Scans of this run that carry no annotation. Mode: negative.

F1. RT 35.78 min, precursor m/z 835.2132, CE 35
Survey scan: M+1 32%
{"peak_list": [[809.5216, 100], [418.1735, 95], [747.3271, 79], [417.1260, 53], [537.1064, 49], [299.2847, 40], [553.3449, 39], [403.1958, 34], [661.6373, 27], [793.1309, 23], [663.1898, 21], [693.2596, 21], [418.9118, 20], [471.0590, 20]]}

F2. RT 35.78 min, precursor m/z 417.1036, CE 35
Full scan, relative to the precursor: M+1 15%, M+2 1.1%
{"peak_list": [[242.1003, 100], [241.1065, 76], [151.9647, 71], [286.0795, 45], [153.0643, 45], [243.0555, 31], [150.9909, 24], [285.1004, 24], [163.0787, 22], [164.0462, 18], [179.0754, 18], [287.0775, 16], [400.1241, 15], [180.0472, 14]]}

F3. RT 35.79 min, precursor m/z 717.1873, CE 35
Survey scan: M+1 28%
{"peak_list": [[454.1038, 100], [700.0356, 50], [555.2205, 39], [632.2161, 38], [656.5399, 36], [466.4009, 35], [375.1705, 33], [639.3380, 31], [495.9979, 29], [675.4711, 22], [541.5184, 22], [699.2216, 21], [555.9165, 18], [546.5368, 17]]}

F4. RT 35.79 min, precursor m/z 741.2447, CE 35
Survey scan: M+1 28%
{"peak_list": [[579.5836, 100], [580.2203, 94], [604.1124, 82], [698.4965, 24], [441.0828, 19], [603.2088, 17], [442.2617, 17], [724.3180, 15], [439.9491, 10], [324.1050, 8], [416.1000, 7], [419.2758, 5], [656.1241, 4], [353.3262, 4]]}

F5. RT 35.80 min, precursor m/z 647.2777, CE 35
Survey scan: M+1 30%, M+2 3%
{"peak_list": [[509.2868, 100], [443.2411, 11], [629.2199, 10], [445.2258, 8], [431.4340, 5], [469.1053, 4], [507.0659, 4], [358.9975, 4], [627.5428, 4], [611.3770, 3], [337.2548, 3], [603.3304, 3], [415.4209, 3], [543.6385, 3]]}

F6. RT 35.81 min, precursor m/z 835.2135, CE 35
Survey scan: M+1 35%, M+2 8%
{"peak_list": [[819.2690, 100], [418.6703, 55], [791.0711, 48], [814.8497, 36], [499.3624, 30], [777.5614, 26], [531.6249, 25], [409.3230, 24], [721.3085, 22], [749.1356, 21], [632.7791, 19], [783.0340, 18], [593.0126, 17], [471.3552, 14]]}

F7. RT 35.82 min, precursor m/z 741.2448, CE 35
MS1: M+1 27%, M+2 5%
{"peak_list": [[580.0626, 100], [579.2012, 61], [604.1579, 54], [441.1089, 24], [442.2126, 21], [603.1640, 16], [470.0427, 7], [491.3336, 6], [698.1595, 5], [562.1185, 5], [566.4084, 5], [322.9074, 4], [460.4022, 4], [324.0506, 4]]}

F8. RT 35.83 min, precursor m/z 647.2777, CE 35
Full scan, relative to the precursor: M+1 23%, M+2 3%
{"peak_list": [[509.2878, 100], [485.2809, 21], [629.2159, 18], [445.2971, 15], [309.3618, 11], [619.3521, 7], [557.1296, 6], [603.2690, 5], [613.6693, 4], [241.2984, 4], [586.9022, 3], [216.9427, 3], [239.0724, 3], [429.1616, 3]]}

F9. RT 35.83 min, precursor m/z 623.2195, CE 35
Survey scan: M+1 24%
{"peak_list": [[486.1970, 100], [588.1904, 60], [300.3508, 45], [353.0753, 44], [347.2114, 43], [299.0905, 38], [533.7988, 24], [462.1359, 23], [321.1536, 21], [445.2090, 18], [478.3617, 16], [461.2640, 13], [442.4395, 11], [341.0969, 11]]}

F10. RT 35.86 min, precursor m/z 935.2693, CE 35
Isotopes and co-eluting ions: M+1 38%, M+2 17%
{"peak_list": [[339.0162, 100]]}

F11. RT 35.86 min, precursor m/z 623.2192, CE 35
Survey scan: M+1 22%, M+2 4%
{"peak_list": [[606.3109, 100], [486.1412, 59], [485.3067, 53], [536.3792, 47], [372.1634, 46], [385.9613, 45], [347.8945, 38], [298.8712, 33], [534.1845, 32], [580.1230, 30], [495.2959, 29], [210.7990, 27], [490.0886, 25], [347.2365, 22]]}

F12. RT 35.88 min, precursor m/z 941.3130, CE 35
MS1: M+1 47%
{"peak_list": [[545.4777, 100], [851.4660, 94], [907.2410, 91], [911.2258, 91], [304.2701, 81], [705.2907, 62], [819.3778, 55], [515.2230, 44]]}

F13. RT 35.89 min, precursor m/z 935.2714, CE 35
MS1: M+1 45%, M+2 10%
{"peak_list": [[635.4953, 100], [697.7377, 51], [627.4434, 50], [855.6483, 45]]}

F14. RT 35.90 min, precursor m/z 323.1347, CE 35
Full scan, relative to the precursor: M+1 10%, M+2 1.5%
{"peak_list": [[118.9351, 100], [112.8934, 81], [100.9278, 80], [160.9990, 50], [142.9164, 48], [119.9858, 45], [113.9542, 43], [178.8944, 35], [130.9589, 28], [144.0192, 27], [179.9228, 26], [161.9976, 24], [102.0298, 20], [126.1110, 10]]}

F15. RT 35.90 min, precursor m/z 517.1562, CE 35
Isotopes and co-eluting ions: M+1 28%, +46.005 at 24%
{"peak_list": [[499.0594, 100], [473.1234, 26], [413.1911, 22], [355.0963, 21], [337.0851, 16], [487.0941, 13], [471.0961, 8], [431.2996, 6], [193.0651, 6], [481.0981, 5]]}

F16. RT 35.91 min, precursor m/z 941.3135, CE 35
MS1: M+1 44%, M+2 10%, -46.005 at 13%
{"peak_list": [[907.5026, 100], [775.3957, 29], [667.3434, 27], [911.5656, 19], [923.4654, 17], [811.3130, 17], [641.1863, 13], [417.3641, 7], [664.7305, 5], [739.4232, 5], [270.1363, 4]]}

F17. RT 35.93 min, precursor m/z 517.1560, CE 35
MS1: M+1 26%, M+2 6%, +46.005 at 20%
{"peak_list": [[499.0949, 100], [473.1856, 36], [413.2338, 28], [355.1977, 16], [487.1634, 14], [337.0647, 12], [431.2204, 10], [471.0389, 6], [193.0597, 6], [481.0269, 5]]}

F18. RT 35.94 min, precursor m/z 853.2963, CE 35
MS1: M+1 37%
{"peak_list": [[417.1132, 100], [835.3807, 96], [791.5657, 95], [691.5814, 88], [647.0847, 63], [477.0518, 62], [830.8658, 62], [407.2850, 45], [762.3594, 45], [676.8859, 41], [679.4676, 41], [516.8828, 40], [737.3598, 40], [712.9762, 38]]}

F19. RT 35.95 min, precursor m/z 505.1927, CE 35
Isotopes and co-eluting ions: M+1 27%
{"peak_list": [[399.1831, 100], [487.1986, 90], [445.2215, 79], [343.1312, 34], [459.2535, 30], [473.2258, 28], [174.9567, 26], [167.0014, 24], [429.2400, 22], [192.9934, 19], [469.3108, 17], [443.3636, 15], [337.2905, 15], [173.0943, 14]]}

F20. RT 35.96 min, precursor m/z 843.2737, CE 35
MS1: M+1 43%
{"peak_list": [[824.3624, 100], [825.4161, 72], [505.2311, 25], [799.2520, 21], [557.3288, 18], [681.0793, 17], [575.9930, 17], [325.1270, 15], [512.4473, 14], [783.0757, 13], [781.5406, 12], [667.3219, 12], [417.3116, 11], [698.8817, 11]]}

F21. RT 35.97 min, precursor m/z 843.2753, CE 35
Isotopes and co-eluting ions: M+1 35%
{"peak_list": [[825.5091, 100], [824.4062, 94], [324.2386, 29], [799.2770, 28], [471.0956, 26], [763.3335, 25], [663.2289, 23], [710.5920, 23], [636.2942, 21], [519.1213, 17], [417.3290, 16], [505.2846, 15], [667.1703, 14], [531.3030, 14]]}

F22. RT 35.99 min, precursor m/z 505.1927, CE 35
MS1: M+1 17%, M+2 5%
{"peak_list": [[487.1736, 100], [399.2229, 85], [445.1368, 50], [459.1386, 43], [429.2524, 34], [473.2558, 32], [174.9480, 27], [343.0638, 27], [469.1618, 25], [167.0569, 21], [156.9710, 18], [387.2679, 17], [337.2433, 17], [193.0997, 16]]}

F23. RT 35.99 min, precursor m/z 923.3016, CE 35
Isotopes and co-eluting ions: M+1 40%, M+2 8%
{"peak_list": [[725.2493, 100], [833.0916, 96], [905.5897, 52], [467.4279, 44]]}

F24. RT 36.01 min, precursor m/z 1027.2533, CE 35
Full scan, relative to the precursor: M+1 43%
{"peak_list": [[964.2848, 100], [609.2714, 42], [965.6233, 39], [928.6393, 36], [1009.3058, 25], [363.3021, 22]]}

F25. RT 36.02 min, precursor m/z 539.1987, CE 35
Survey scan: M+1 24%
{"peak_list": [[377.1252, 100], [215.1408, 19], [317.1373, 16], [363.2115, 7], [257.0930, 5], [287.0337, 5], [493.2137, 3], [359.1152, 2], [341.2131, 2], [521.2713, 2]]}

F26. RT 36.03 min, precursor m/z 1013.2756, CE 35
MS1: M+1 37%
{"peak_list": [[995.2104, 100], [968.4492, 46], [893.4861, 36]]}

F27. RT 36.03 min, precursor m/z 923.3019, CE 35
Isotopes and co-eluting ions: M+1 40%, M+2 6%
{"peak_list": [[615.0828, 100], [833.3315, 38]]}

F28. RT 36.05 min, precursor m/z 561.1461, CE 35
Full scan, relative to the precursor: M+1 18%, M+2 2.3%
{"peak_list": [[517.2000, 100]]}

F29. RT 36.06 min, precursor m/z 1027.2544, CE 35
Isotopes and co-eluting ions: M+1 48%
{"peak_list": [[850.9637, 100], [854.1371, 81], [703.4948, 58], [541.0474, 24]]}

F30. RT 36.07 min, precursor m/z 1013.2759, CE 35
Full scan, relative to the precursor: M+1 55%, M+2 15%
{"peak_list": [[995.1458, 100], [923.5046, 77], [969.3760, 69], [618.8427, 58], [965.1597, 54], [966.4055, 42], [775.5336, 34]]}

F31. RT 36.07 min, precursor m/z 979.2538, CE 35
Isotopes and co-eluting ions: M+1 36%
{"peak_list": [[891.5855, 100], [961.4213, 97], [417.3593, 80], [565.4861, 31], [858.5023, 31], [857.2748, 21], [470.9103, 21], [829.4328, 13], [713.2086, 11]]}

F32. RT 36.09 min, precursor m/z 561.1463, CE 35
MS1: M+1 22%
{"peak_list": [[517.2771, 100]]}

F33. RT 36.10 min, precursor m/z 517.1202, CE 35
{"peak_list": [[499.0676, 100], [473.1210, 70], [413.1793, 43], [481.0969, 12], [457.2053, 10], [471.0508, 9], [337.1744, 8], [281.2064, 8], [431.1846, 7], [487.1641, 7], [193.1589, 5], [469.8243, 4], [341.0535, 4], [299.2501, 4]]}

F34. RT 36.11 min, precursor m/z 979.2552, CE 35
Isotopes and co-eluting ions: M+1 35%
{"peak_list": [[637.5664, 100], [580.3311, 40], [561.2491, 38], [394.3194, 34], [828.2693, 29]]}

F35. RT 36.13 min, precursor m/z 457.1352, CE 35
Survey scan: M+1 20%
{"peak_list": [[163.0160, 100], [293.1820, 14], [233.0644, 7], [191.0204, 3], [438.9443, 3]]}

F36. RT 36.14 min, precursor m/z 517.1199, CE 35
{"peak_list": [[473.2025, 100], [499.1285, 64], [413.2452, 35], [457.2640, 9], [471.2047, 8], [431.2517, 8], [337.1242, 7], [281.1725, 7], [481.1358, 7], [487.0577, 6], [235.1792, 3], [193.0891, 3], [355.1673, 3], [299.2583, 3]]}

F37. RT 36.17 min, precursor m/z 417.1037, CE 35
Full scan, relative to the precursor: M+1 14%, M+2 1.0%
{"peak_list": [[241.0263, 100], [151.9366, 48], [285.1369, 37], [162.9770, 21], [179.0536, 21], [150.9900, 19], [153.0476, 9], [267.0607, 8], [399.1808, 8], [177.1399, 8], [207.0745, 7], [219.0228, 7], [223.1636, 6], [175.0474, 5]]}

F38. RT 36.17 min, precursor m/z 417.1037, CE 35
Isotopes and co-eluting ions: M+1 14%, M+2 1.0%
{"peak_list": [[241.0603, 100], [152.0121, 47], [285.0450, 40], [151.1239, 27], [162.9911, 20], [179.0580, 18], [242.0957, 18], [152.9598, 13], [267.0810, 11], [177.0404, 10], [399.1855, 9], [286.0921, 8], [207.0430, 6], [219.1098, 6]]}

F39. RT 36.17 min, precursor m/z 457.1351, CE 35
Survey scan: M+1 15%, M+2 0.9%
{"peak_list": [[162.9435, 100], [293.1133, 14], [233.0995, 9], [439.1716, 3]]}

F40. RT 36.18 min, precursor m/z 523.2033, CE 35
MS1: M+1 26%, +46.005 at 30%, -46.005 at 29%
{"peak_list": [[477.2233, 100], [361.2151, 15], [343.1714, 8], [505.2234, 7], [425.3259, 6], [463.0701, 2]]}

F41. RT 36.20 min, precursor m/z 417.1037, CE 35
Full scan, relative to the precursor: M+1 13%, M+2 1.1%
{"peak_list": [[241.1391, 100], [285.0937, 42], [151.9845, 40], [151.0167, 24], [163.0319, 20], [179.1332, 19], [399.2311, 11], [267.1651, 10], [153.0252, 8], [176.9538, 8], [207.0961, 7], [219.0518, 7], [373.1775, 6], [223.0961, 5]]}

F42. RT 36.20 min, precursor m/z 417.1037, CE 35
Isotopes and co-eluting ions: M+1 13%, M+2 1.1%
{"peak_list": [[241.0563, 100], [152.0023, 46], [285.0942, 43], [151.1229, 22], [163.0538, 20], [179.0096, 17], [242.1078, 12], [153.0780, 11], [399.1869, 10], [267.0072, 9], [177.1381, 8], [219.0591, 7], [207.0046, 6], [286.1234, 6]]}

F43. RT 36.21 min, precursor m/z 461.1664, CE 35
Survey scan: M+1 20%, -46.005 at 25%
{"peak_list": [[414.9765, 100], [179.0706, 69], [299.1966, 5], [161.0346, 4], [145.9526, 4], [443.1118, 4], [363.3400, 2], [164.1745, 2]]}

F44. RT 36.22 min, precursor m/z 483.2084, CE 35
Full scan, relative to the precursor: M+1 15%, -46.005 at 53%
{"peak_list": [[437.2317, 100], [351.3455, 23], [465.2278, 13], [393.0644, 9], [423.1918, 7], [439.2115, 5], [307.2376, 5], [447.2734, 4], [431.1744, 3], [363.1548, 3], [303.2458, 3], [321.2678, 2]]}

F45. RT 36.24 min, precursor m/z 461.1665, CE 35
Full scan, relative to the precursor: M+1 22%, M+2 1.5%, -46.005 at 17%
{"peak_list": [[415.0490, 100], [179.0783, 58], [299.1230, 5], [160.9350, 4], [235.0914, 3], [164.1211, 3], [145.9393, 3], [298.0658, 2], [363.3305, 2], [443.1462, 2]]}

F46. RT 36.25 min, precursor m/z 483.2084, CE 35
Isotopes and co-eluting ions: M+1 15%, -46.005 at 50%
{"peak_list": [[437.3207, 100], [351.3005, 22], [465.0822, 14], [307.2110, 7], [423.2716, 7], [439.2213, 6], [393.1570, 4], [161.0771, 3], [350.3293, 3], [447.2552, 2], [303.1823, 2]]}

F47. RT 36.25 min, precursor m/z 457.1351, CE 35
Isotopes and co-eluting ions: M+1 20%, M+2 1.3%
{"peak_list": [[163.0159, 100], [164.0218, 42], [293.1616, 15], [233.0855, 9], [294.2199, 8], [234.0099, 3], [213.1281, 3]]}

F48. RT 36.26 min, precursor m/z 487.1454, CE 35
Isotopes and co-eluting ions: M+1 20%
{"peak_list": [[163.0669, 100], [323.0954, 25], [325.1551, 13], [441.1494, 12], [469.2045, 12], [427.2160, 12], [397.1124, 11], [443.1509, 7], [245.0821, 7], [221.1309, 6], [367.2128, 5], [160.9090, 5], [457.1265, 4], [307.0726, 4]]}

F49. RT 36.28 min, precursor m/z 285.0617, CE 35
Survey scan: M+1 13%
{"peak_list": [[153.0571, 100], [109.0649, 2]]}

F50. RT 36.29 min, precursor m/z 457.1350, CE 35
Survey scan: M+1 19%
{"peak_list": [[162.9985, 100], [164.0134, 54], [294.0858, 12], [293.0181, 12], [233.0519, 10], [213.0434, 7], [414.1730, 3], [234.1226, 3]]}

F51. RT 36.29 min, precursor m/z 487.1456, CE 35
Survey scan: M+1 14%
{"peak_list": [[163.0667, 100], [323.1579, 22], [441.1955, 19], [426.9937, 17], [397.0924, 14], [325.1818, 14], [469.2050, 11], [367.2286, 10], [221.0795, 9], [245.0811, 8], [161.0810, 6], [235.1223, 4], [443.3018, 4], [307.1565, 4]]}

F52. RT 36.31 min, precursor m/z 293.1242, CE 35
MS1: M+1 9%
{"peak_list": [[131.0008, 100], [173.0236, 6], [112.9292, 6], [101.0744, 5], [118.9821, 4], [88.9689, 3], [179.0093, 3], [142.9108, 2]]}

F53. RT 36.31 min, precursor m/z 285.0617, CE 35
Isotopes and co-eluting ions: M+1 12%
{"peak_list": [[152.9716, 100], [109.0879, 2]]}

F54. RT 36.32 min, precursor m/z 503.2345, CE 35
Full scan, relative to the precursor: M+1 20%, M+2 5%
{"peak_list": [[457.2746, 100], [485.2456, 20], [341.1595, 13], [458.9727, 5], [179.0551, 4], [467.3607, 4], [443.3300, 4], [385.0841, 4], [371.3607, 3], [299.1365, 3], [473.1655, 3], [190.9855, 2], [425.3107, 2], [417.0066, 2]]}

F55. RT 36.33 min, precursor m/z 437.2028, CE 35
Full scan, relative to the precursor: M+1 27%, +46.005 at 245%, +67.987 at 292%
{"peak_list": [[305.2073, 100], [148.8851, 95], [293.1287, 55], [160.9368, 52], [419.1183, 47], [348.8410, 46], [191.0626, 34], [250.8461, 33], [233.0555, 19], [159.1812, 14], [275.3008, 13], [409.3044, 11], [236.2238, 10], [175.0829, 10]]}

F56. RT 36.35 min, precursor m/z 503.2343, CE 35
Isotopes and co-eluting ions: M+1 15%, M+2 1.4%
{"peak_list": [[457.1575, 100], [485.1786, 5], [341.0845, 5], [179.1153, 3], [323.2113, 3], [442.8784, 2]]}

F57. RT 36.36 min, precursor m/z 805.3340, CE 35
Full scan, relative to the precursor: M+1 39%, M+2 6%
{"peak_list": [[511.0694, 100], [787.4460, 50], [761.2615, 48], [643.3448, 41], [629.0076, 36], [769.2985, 34], [425.1751, 24], [785.1125, 24], [740.2714, 23], [571.0521, 19], [474.3921, 19], [607.4533, 16], [624.6525, 16], [631.8295, 16]]}

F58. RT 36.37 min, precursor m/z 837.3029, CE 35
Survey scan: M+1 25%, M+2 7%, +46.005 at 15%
{"peak_list": [[819.4353, 100], [457.0007, 90], [477.1132, 86], [661.3837, 55], [487.5521, 55], [793.1601, 50], [801.0939, 48], [421.0958, 47], [482.9834, 45], [505.2310, 43], [684.7834, 32], [706.3343, 30], [543.3433, 28], [400.2745, 27]]}

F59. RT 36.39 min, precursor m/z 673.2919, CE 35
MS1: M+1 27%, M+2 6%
{"peak_list": [[575.1597, 100], [293.2061, 82], [455.1613, 8], [553.2366, 6], [655.3092, 2]]}

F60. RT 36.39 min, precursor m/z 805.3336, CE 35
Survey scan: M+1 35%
{"peak_list": [[511.1592, 100], [787.4498, 44], [761.2918, 22], [510.0291, 22], [583.4811, 21], [293.2651, 17], [643.2338, 16], [453.3636, 14], [335.2447, 13], [741.0709, 13], [795.6419, 12], [611.2084, 12], [618.8979, 11], [769.2665, 9]]}

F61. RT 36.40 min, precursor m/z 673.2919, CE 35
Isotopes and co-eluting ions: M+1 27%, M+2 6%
{"peak_list": [[576.2056, 100], [553.9839, 9], [456.3016, 8], [629.7614, 5], [656.3179, 3]]}

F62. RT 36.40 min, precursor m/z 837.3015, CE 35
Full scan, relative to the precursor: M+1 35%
{"peak_list": [[505.2614, 100], [793.2522, 68], [543.0172, 51], [819.2302, 47], [751.5921, 45], [818.1414, 41], [689.6124, 36], [611.5486, 34], [774.7880, 30], [457.4061, 23], [294.2564, 23], [357.1749, 21], [361.1004, 21], [803.1788, 20]]}

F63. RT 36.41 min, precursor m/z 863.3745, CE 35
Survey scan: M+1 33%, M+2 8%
{"peak_list": [[687.1273, 100], [819.4039, 94], [483.2079, 84], [596.1837, 66], [567.3231, 63], [482.2814, 55], [619.3054, 46], [743.1431, 46], [773.1530, 46], [831.3428, 44], [845.1295, 42], [783.4430, 41], [293.3284, 39], [268.2777, 38]]}

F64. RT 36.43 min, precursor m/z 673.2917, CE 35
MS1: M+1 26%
{"peak_list": [[576.1722, 100], [554.1616, 5], [456.1126, 5], [455.4413, 5], [474.2579, 4], [628.3005, 3], [553.3339, 2], [584.0465, 2], [656.2890, 2], [515.9958, 2]]}

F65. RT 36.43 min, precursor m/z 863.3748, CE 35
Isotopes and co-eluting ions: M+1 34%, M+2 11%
{"peak_list": [[483.2833, 100], [773.3485, 81], [819.2358, 79], [519.1505, 51], [753.6815, 47], [505.0883, 37], [609.2723, 36], [511.3952, 32], [537.4200, 30], [496.2797, 28], [415.9467, 27], [699.7141, 23], [294.2384, 21], [407.3265, 19]]}

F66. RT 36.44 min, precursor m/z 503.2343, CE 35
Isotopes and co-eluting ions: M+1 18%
{"peak_list": [[458.3527, 100], [457.7233, 49], [486.2582, 18], [422.3978, 15], [460.1952, 11], [233.0665, 10], [466.4985, 10], [444.5455, 10], [301.2878, 9], [323.7142, 8], [299.1682, 8], [199.9572, 6], [445.4197, 6], [343.1777, 5]]}

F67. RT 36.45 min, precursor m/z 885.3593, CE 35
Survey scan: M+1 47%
{"peak_list": [[505.2645, 100], [867.1852, 40], [719.2065, 29], [705.3947, 27], [469.3044, 26], [753.6633, 26], [841.2084, 22], [539.2086, 19], [293.2560, 18], [553.0636, 18], [804.4928, 17], [853.2394, 17], [449.1342, 16], [807.4380, 16]]}

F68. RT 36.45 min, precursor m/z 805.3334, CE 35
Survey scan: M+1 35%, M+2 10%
{"peak_list": [[762.1705, 100], [787.7010, 95], [583.3055, 88], [500.8606, 67], [511.9976, 62], [546.3020, 51], [783.2874, 44], [733.0740, 44], [674.4095, 35], [394.0241, 31], [426.1860, 30], [584.3539, 28], [519.0745, 25], [631.2923, 24]]}

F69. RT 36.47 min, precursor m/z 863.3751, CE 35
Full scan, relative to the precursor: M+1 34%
{"peak_list": [[778.0195, 100], [846.2985, 42], [820.1815, 34], [701.7364, 32], [483.1426, 25], [726.1351, 22], [406.8939, 21], [778.7167, 21], [732.2735, 21], [401.9515, 17], [331.9185, 16], [484.1769, 15], [528.5472, 15], [801.7840, 14]]}

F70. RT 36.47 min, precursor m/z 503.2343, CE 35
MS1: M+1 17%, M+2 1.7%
{"peak_list": [[458.2613, 100], [494.8083, 33], [301.1576, 24], [460.2181, 19], [445.2309, 18], [456.7406, 16], [178.7903, 15], [180.1594, 15], [175.0037, 11], [495.5775, 8], [358.1028, 7], [284.9529, 7], [374.1914, 7], [487.3988, 7]]}

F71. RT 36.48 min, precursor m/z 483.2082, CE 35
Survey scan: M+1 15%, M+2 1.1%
{"peak_list": [[424.2459, 100], [466.3346, 96], [308.2234, 89], [307.2532, 71], [352.3803, 69], [351.3317, 45], [465.3658, 28], [157.0204, 21], [160.9434, 20], [175.0043, 19], [448.3346, 14], [161.9979, 13], [422.3402, 12], [440.2749, 11]]}

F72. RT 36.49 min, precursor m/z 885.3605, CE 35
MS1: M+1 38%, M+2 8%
{"peak_list": [[505.2072, 100], [866.8774, 65], [591.0648, 49], [709.5168, 44], [537.3330, 43], [737.1907, 42], [569.2285, 41], [407.2863, 39], [849.4202, 37], [841.3011, 37], [544.0503, 36], [753.2449, 34], [765.0856, 27], [794.5973, 26]]}

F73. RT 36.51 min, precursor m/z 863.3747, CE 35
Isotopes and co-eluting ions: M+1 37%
{"peak_list": [[778.0651, 100], [845.9680, 98], [732.3727, 44], [703.1889, 38], [594.2703, 34], [726.2438, 32], [847.2721, 26], [288.0800, 24], [266.1129, 23], [702.4614, 23], [505.3692, 23], [820.0587, 23], [461.0309, 22], [801.1033, 22]]}

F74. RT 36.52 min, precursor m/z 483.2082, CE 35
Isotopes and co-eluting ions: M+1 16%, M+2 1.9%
{"peak_list": [[307.2941, 100], [465.3591, 89], [351.1244, 88], [423.2689, 77], [466.3323, 75], [352.3150, 62], [424.2403, 55], [308.2300, 51], [174.9465, 41], [160.8977, 34], [157.0707, 26], [404.3208, 18], [365.2390, 16], [366.2495, 15]]}

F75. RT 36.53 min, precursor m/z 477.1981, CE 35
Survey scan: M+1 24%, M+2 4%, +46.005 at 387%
{"peak_list": [[149.0182, 100], [431.2983, 81], [293.1131, 73], [191.1110, 54], [345.1448, 42], [357.2343, 35], [311.1254, 35], [367.0256, 23], [459.2047, 23], [433.2625, 20], [343.2061, 17], [315.2185, 16], [361.1572, 15], [160.8968, 14]]}

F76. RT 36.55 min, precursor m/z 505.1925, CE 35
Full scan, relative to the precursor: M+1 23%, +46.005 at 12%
{"peak_list": [[459.1655, 100], [487.2115, 58], [445.2552, 41], [469.2204, 14], [175.0360, 9], [192.9651, 7], [458.1432, 7], [461.1004, 7], [235.1499, 6], [173.2024, 6], [343.1266, 5], [387.2857, 5], [399.2027, 4], [301.0391, 4]]}

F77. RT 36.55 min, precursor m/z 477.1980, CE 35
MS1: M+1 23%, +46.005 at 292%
{"peak_list": [[148.9818, 100], [293.1225, 98], [345.2159, 69], [431.1976, 59], [191.1198, 54], [459.1357, 52], [250.8232, 43], [357.1633, 34], [314.0374, 26], [367.1325, 21], [315.3036, 21], [311.1685, 21], [343.1109, 19], [387.2579, 17]]}

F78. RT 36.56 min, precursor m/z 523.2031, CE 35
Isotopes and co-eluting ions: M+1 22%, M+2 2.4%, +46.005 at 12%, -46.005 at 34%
{"peak_list": [[479.1855, 100], [507.3193, 9], [363.0823, 4], [506.6711, 2]]}

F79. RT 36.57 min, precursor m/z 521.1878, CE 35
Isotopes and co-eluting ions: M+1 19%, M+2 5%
{"peak_list": [[503.1395, 100], [345.2334, 71], [183.0909, 54], [174.9724, 32], [156.9957, 21], [461.3292, 20], [161.0591, 17], [475.2315, 16], [315.2130, 14], [485.1854, 14], [404.9509, 13], [477.2055, 11], [341.2916, 10], [327.0905, 10]]}

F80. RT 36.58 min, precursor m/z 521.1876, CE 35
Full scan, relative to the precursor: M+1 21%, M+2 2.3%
{"peak_list": [[503.2285, 100], [345.1504, 94], [183.1623, 64], [461.1832, 35], [175.0549, 29], [156.9887, 23], [405.2077, 21], [160.9642, 20], [475.2319, 17], [337.2035, 13], [485.2526, 12], [341.1996, 11], [476.9243, 10], [315.2825, 10]]}

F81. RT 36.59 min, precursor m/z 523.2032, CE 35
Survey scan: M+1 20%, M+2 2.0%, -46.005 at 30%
{"peak_list": [[479.2427, 100], [507.2831, 8], [363.2167, 4], [506.6618, 3], [477.2964, 2]]}

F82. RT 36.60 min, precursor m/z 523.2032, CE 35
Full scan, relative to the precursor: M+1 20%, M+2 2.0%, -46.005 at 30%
{"peak_list": [[478.2068, 100], [477.2967, 14], [506.2658, 9], [343.1674, 9], [505.2070, 6], [344.3209, 5], [461.2017, 5], [362.2168, 4], [325.3186, 4], [361.2092, 3]]}

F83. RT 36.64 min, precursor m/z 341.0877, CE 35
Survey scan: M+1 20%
{"peak_list": [[178.9977, 100], [135.0639, 7], [221.1362, 2]]}

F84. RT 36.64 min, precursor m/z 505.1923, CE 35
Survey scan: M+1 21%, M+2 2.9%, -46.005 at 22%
{"peak_list": [[461.2516, 100], [489.3337, 29], [447.2413, 24], [331.1379, 13], [344.0237, 11], [488.4346, 10], [345.2447, 9], [174.9074, 9], [463.2515, 9], [325.1723, 8], [389.2700, 6], [471.2375, 6], [445.2545, 5], [459.1554, 5]]}

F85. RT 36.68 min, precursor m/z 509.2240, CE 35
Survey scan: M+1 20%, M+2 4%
{"peak_list": [[463.1526, 100], [491.3606, 30], [361.2108, 27], [449.2102, 18], [333.2172, 17], [391.2100, 7], [448.3747, 7], [175.0430, 7], [329.1506, 6], [465.1272, 6], [199.0952, 6], [490.3194, 6], [419.1627, 5], [373.1913, 5]]}

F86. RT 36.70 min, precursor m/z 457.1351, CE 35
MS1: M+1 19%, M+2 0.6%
{"peak_list": [[163.0910, 100], [325.1709, 17], [204.9584, 12], [161.0573, 5], [439.1430, 4], [413.1318, 3], [281.1541, 3], [293.2783, 2], [336.9739, 2]]}

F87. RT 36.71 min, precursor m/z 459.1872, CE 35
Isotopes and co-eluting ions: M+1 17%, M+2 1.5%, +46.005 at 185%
{"peak_list": [[327.2707, 100], [160.9809, 39], [326.6675, 28], [163.0444, 24], [164.1009, 17], [293.2141, 13], [233.1415, 13], [158.8911, 3], [325.2105, 3], [165.1149, 3], [191.0139, 2], [213.0022, 2]]}

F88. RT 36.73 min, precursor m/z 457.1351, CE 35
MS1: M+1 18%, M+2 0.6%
{"peak_list": [[163.0797, 100], [325.1869, 18], [205.0268, 10], [161.0343, 5], [281.2131, 5], [439.1858, 4], [413.2315, 2]]}

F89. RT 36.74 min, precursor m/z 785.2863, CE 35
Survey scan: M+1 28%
{"peak_list": [[325.0854, 100], [459.1622, 46]]}

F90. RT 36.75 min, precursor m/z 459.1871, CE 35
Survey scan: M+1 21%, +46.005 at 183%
{"peak_list": [[327.1871, 100], [161.0231, 25], [162.9924, 21], [164.0060, 19], [293.1009, 11], [233.1617, 7], [326.1016, 7], [191.0711, 3], [165.1332, 2], [143.0015, 2]]}

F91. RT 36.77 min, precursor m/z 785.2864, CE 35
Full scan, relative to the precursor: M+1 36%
{"peak_list": [[325.0567, 100], [459.2523, 44]]}

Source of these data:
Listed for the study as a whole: Petroselinum crispum, blank sample
Acquired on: LTQ-FT (Thermo Fisher Scientific)
This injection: cultivar: Paramount; tissue: shoot; organism: Petroselinum crispum; treatment: greenhouse grown, 15N labeled
Title: LC-MS analysis of parsley
